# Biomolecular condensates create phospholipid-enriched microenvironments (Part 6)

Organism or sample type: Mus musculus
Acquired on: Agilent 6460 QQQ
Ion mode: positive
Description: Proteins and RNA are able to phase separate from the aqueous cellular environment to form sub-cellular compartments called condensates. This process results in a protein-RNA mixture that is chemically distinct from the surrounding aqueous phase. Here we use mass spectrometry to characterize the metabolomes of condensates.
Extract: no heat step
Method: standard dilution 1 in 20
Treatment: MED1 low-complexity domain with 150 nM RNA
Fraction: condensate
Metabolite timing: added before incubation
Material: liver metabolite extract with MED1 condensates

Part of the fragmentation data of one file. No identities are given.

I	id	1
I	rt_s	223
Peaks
597.500=100

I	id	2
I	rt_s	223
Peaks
577.500=100

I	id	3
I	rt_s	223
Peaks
575.500=100

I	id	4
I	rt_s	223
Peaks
346.300=100

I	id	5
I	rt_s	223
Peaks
184.100=100

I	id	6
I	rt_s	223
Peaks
184.100=100

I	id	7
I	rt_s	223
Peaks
551.500=100

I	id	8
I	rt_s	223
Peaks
549.500=100

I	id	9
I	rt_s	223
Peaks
184.100=100

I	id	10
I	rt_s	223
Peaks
184.100=100

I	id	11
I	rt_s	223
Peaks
184.100=100

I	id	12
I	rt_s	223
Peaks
184.100=100
